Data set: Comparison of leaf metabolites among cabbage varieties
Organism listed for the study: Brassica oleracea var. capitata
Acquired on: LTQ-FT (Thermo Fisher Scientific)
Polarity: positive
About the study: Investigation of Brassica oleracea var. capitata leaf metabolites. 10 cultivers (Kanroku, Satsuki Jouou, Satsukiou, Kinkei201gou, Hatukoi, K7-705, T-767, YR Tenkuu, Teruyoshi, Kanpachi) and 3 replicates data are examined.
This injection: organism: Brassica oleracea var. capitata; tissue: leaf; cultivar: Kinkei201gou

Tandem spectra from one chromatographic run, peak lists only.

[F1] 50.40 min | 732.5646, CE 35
552.500:9 570.320:100 620.499:6

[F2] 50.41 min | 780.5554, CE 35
334.246:13 337.365:5 372.185:11 410.288:15 452.368:10 488.250:34 500.200:61 502.401:100 504.797:29 518.247:62 520.424:90 531.505:8 549.158:49 571.821:18 582.407:12 597.500:11 599.397:9 611.506:5 619.164:48 668.017:8 691.942:31 693.018:21 697.641:5 720.802:16 734.492:29 744.484:25 751.639:19 762.261:17 763.294:54

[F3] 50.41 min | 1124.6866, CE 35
994.533:7 995.604:7 1065.654:90 1066.627:100 1105.697:21 1106.648:27

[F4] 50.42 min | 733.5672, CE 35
534.763:4 553.354:6 570.363:18 571.354:100 598.955:4 621.369:59 635.548:8 715.342:23 716.303:8

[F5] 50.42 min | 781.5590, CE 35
241.273:13 251.280:28 334.335:18 448.825:14 500.403:28 501.516:61 502.279:97 503.444:33 518.320:72 519.819:38 520.628:15 521.308:21 553.370:62 572.770:14 582.431:8 584.364:7 598.638:47 669.191:100 698.431:22 749.667:10 763.520:19

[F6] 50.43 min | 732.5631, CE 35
552.419:7 570.371:100 620.385:5

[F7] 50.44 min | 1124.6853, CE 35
994.596:8 995.616:7 1065.666:91 1066.628:100 1105.649:21 1106.611:27

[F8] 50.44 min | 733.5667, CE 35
439.318:7 451.409:7 492.168:7 522.399:5 525.900:12 553.571:18 570.674:43 571.518:100 599.180:5 621.356:90 685.562:5 697.594:5 715.730:8

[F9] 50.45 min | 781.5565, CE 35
242.200:12 268.133:17 299.093:18 317.268:9 373.149:9 425.234:38 446.313:17 469.346:7 493.572:9 499.023:10 500.348:100 501.298:69 502.592:80 503.487:39 518.225:31 519.218:28 520.505:72 521.649:32 539.510:10 540.303:10 556.406:32 572.300:14 582.069:26 601.584:7 616.569:23 619.469:16 651.814:14 652.593:15 667.700:31 669.310:74 683.639:27 698.434:16 723.117:34 733.419:9 745.443:15 763.451:45

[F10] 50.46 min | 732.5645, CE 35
552.415:10 570.353:100

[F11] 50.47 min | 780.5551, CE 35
281.199:8 336.214:5 341.129:8 356.764:10 407.926:7 422.673:4 425.424:8 430.982:7 443.253:19 464.306:6 487.353:13 500.251:100 502.280:69 505.718:17 518.560:39 520.207:44 520.818:12 531.924:12 570.395:12 586.327:22 587.686:25 650.485:15 667.497:17 668.550:20 684.146:6 697.582:7 713.260:38 720.038:9 745.366:6 747.505:6 762.683:9

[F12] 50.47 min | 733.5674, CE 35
370.958:9 451.342:19 454.152:6 504.788:8 552.611:4 553.599:17 570.693:29 571.483:100 598.606:6 599.842:11 606.529:4 611.565:7 621.023:52 621.626:65 635.378:9 697.394:8 715.520:13

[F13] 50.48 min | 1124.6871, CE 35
995.661:7 1065.647:38 1066.633:100 1105.774:10 1106.643:25

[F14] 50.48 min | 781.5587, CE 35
273.221:17 308.150:15 374.188:7 381.177:17 406.982:11 425.342:7 449.287:9 450.367:8 497.236:8 500.496:5 502.331:100 503.212:27 518.285:28 519.136:7 520.397:64 521.495:13 533.680:15 572.418:20 580.059:16 582.500:6 587.778:4 597.592:27 651.137:21 669.578:87 686.406:9 723.602:8 763.399:42 764.426:22 765.105:30

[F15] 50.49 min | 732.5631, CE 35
552.439:10 570.368:100 620.560:7

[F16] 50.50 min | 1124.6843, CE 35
994.576:6 995.642:7 1065.603:68 1066.591:100 1105.627:15 1106.631:25

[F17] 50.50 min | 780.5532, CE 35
248.952:54 364.873:57 430.224:42 500.338:81 502.280:100 518.094:54 520.585:42 586.607:28 593.473:6 595.255:16 598.316:12 649.449:23 668.417:9 682.685:39 697.456:47 718.528:21 722.134:7 746.404:22 761.537:35 762.441:26

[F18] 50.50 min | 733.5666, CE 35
284.105:4 437.387:4 453.221:6 552.513:4 553.406:9 570.643:42 571.477:100 599.616:9 621.484:72 635.444:5 715.680:5 716.584:5

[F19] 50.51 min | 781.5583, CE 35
256.127:5 389.166:9 438.244:15 441.401:6 500.290:100 501.374:24 502.360:46 503.581:26 505.490:11 518.295:16 519.198:10 520.299:90 521.254:9 563.348:14 570.139:8 587.363:6 597.247:19 598.127:4 651.224:11 656.307:4 667.683:27 668.575:6 669.319:28 669.958:12 679.521:8 683.680:9 687.084:7 722.298:10 723.594:9 737.406:5 745.434:13 750.367:7 763.461:66

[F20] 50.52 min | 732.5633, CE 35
552.408:6 570.465:100 620.471:5

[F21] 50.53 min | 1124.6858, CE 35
995.630:7 1065.653:51 1066.596:100 1105.808:15 1106.691:25

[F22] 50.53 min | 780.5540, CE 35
299.216:11 419.223:28 446.466:13 500.325:100 502.348:97 518.272:77 520.360:64 521.958:18 539.173:19 550.136:4 552.632:19 568.444:4 583.165:5 597.219:36 603.472:32 637.165:6 639.709:11 668.536:13 721.588:26 743.202:11 744.770:23 749.266:8 751.263:5 762.343:73

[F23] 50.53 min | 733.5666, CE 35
521.517:6 552.362:5 553.495:15 570.444:29 571.373:100 621.424:74 623.414:4 715.678:6 719.587:6

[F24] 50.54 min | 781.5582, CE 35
269.323:17 305.003:4 318.917:10 444.403:23 493.576:4 500.276:62 501.161:74 502.431:39 503.314:8 518.365:100 519.243:11 520.329:44 521.332:11 526.590:13 572.500:46 582.657:27 590.215:12 597.420:30 598.366:11 601.353:19 611.425:12 612.190:16 634.152:8 668.770:15 669.585:71 671.557:12 677.592:17 686.314:5 721.499:12 723.432:14 737.320:7 745.898:9 754.672:20 759.333:19 763.424:75

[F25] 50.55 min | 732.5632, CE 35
552.491:10 570.361:100 620.500:7

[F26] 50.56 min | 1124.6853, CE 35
994.575:6 995.580:7 1038.610:4 1065.696:79 1066.645:100 1096.663:4 1105.658:18 1106.585:24

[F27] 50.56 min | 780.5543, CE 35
251.187:9 357.054:17 468.813:21 480.996:13 500.460:29 502.378:100 506.889:9 518.084:44 520.454:17 536.306:5 582.430:17 586.122:15 667.080:6 668.422:17 669.390:9 682.432:9 689.260:18 695.465:20 731.141:17 744.514:17

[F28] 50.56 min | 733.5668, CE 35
521.245:5 553.527:4 570.504:17 571.329:100 621.357:61 715.461:16 716.385:5

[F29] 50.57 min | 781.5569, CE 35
260.986:6 297.160:15 365.384:22 380.425:5 421.949:4 426.499:6 441.434:6 500.376:68 501.463:24 502.416:100 503.247:51 518.063:33 519.187:19 520.367:69 521.512:10 547.696:12 557.598:7 564.360:10 569.538:14 570.293:18 574.416:5 598.387:6 625.688:9 638.690:10 650.480:8 651.269:4 652.410:5 668.404:8 669.765:59 671.492:48 721.196:10 735.646:4 763.515:35 764.179:15 764.794:37

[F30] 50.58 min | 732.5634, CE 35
552.515:10 570.472:100 619.414:6 620.512:9

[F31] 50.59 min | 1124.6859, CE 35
994.537:5 995.594:8 1065.710:73 1066.612:100 1096.584:4 1105.652:14 1106.637:29

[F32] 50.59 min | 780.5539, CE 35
261.020:13 300.107:13 347.781:13 372.870:12 395.341:9 441.104:19 500.162:53 502.426:92 504.178:5 518.264:23 520.291:55 521.633:7 572.719:4 595.480:22 597.353:27 617.364:11 627.177:14 650.431:11 668.440:100 695.574:11 697.235:8 740.495:24 744.388:21 763.291:83

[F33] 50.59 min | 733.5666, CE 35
375.114:6 463.296:4 553.324:21 571.252:100 599.394:10 621.476:45 715.388:18 716.087:7

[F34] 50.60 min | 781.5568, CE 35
447.006:7 463.000:10 500.294:92 501.377:66 502.480:51 503.216:52 504.674:15 509.118:25 518.169:42 519.366:9 520.521:85 521.361:40 551.513:10 553.136:60 556.239:13 569.392:14 572.591:48 598.252:25 637.470:11 661.429:11 664.487:13 669.448:100 671.575:8 683.038:8 687.598:15 698.378:8 706.514:7 721.319:7 731.043:8 745.077:7 749.780:11 763.611:15

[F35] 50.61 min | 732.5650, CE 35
552.503:8 570.415:100 620.416:11

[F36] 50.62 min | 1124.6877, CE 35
994.502:6 995.637:6 1038.570:4 1065.601:92 1066.614:100 1105.698:21 1106.652:27

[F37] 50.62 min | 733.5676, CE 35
540.205:4 553.089:12 570.315:34 571.358:100 621.394:51 625.711:4 687.152:5 701.479:6 715.357:5 716.136:5

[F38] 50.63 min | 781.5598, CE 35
394.320:9 401.150:32 477.454:11 483.320:28 499.535:13 500.378:44 501.393:62 502.199:71 503.311:74 504.776:25 507.799:12 518.485:54 519.310:10 520.350:25 521.143:4 537.268:8 552.209:4 553.481:22 554.863:65 569.412:26 597.477:47 607.217:11 649.784:6 664.317:17 668.991:52 669.662:65 698.166:12 738.662:33 763.282:100 765.635:6

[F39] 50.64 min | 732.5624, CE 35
519.397:4 552.404:12 570.364:100 620.468:11

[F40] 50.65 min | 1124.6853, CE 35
994.541:6 995.620:6 1038.715:4 1065.628:89 1066.619:100 1096.705:4 1105.688:21 1106.686:26
